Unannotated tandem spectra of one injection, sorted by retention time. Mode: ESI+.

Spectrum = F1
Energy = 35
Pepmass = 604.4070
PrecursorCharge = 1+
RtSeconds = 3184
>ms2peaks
473.3350,100
439.3462,51
586.3186,32
445.2538,31
326.1064,29
487.2309,28
360.1395,20
472.6726,18
411.3079,15
227.0296,14
374.1682,13
261.1360,13
378.0795,12
340.1566,11
459.2655,10
392.2709,7
585.6300,7
558.3724,6
281.1162,5
247.1225,5
212.9707,5
315.1942,4
279.0722,4
428.3027,3
438.7404,3
295.1722,3
344.1399,3
199.0829,2
402.1724,2

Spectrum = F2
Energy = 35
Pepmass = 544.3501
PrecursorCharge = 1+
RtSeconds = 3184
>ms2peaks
413.2205,100
300.1476,61
526.3092,15
272.2357,5
245.1830,4
296.1013,4
498.3300,3
431.2551,2

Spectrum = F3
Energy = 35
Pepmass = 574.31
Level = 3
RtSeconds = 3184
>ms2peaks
556.3871,100
546.2931,25
409.3277,13
529.3989,13
348.1978,8
310.0969,8
475.3578,6
460.9058,4
461.5231,4
511.4216,3

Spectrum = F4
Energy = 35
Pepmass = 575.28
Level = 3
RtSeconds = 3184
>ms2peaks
444.2224,100
557.3884,65
446.3378,61
556.2712,49
547.6113,44
547.0099,35
528.3480,33
462.1938,22
499.5414,20
476.6416,18
408.9685,18
504.3293,16
531.6010,15
461.1835,15
292.3044,11
539.2112,10
258.1704,8
487.3972,8
475.9520,8
433.1148,8
558.2511,7
362.2603,6
498.9405,6
238.0054,4
373.3884,4
468.6475,3

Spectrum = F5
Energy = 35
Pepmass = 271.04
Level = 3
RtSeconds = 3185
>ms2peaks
215.1047,100
243.1808,72
153.1527,64
253.0669,62
197.1280,30
184.8804,27
194.1288,23

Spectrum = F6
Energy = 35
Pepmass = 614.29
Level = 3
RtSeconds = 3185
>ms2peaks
596.1317,100
586.2486,37
361.2289,36
578.2234,33
379.0561,12
328.9623,8
271.1809,8
337.4534,8
397.3792,7
540.5024,7
298.2628,7
550.1957,6
372.4770,5
256.1579,5
497.4424,5
568.0284,5
499.3495,5
465.9126,4
501.3502,4
200.0586,3
452.4755,3
344.2463,3
415.0961,3
386.3300,2

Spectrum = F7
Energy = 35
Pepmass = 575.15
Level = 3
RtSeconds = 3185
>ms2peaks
155.2858,100
331.3511,55
476.3802,48
307.4737,35
538.4615,35

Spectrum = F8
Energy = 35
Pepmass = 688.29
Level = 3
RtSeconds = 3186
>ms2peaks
559.6171,100
575.5873,41
587.7036,37

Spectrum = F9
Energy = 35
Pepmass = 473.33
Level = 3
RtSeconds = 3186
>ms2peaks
445.3043,100
360.1764,43
374.2162,31
326.1278,7
428.2442,6
315.1497,4

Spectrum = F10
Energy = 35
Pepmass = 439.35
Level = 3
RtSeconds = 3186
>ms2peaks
411.2923,100
326.1679,49
340.2492,10
198.9481,3
295.1143,2
306.2115,2
339.2924,2

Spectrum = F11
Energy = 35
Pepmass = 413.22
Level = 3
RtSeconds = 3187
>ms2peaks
300.1836,100
296.1794,14
284.1744,9
368.2800,7

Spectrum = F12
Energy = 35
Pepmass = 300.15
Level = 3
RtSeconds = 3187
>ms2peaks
186.9867,100
272.1166,86
255.1838,60
140.9377,11
282.2300,6
169.0000,3
283.3118,2

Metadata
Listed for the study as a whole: food metagenome, blank sample
MS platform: LTQ-FT (Thermo Fisher Scientific)
This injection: food: Natto; organism: food metagenome
Study: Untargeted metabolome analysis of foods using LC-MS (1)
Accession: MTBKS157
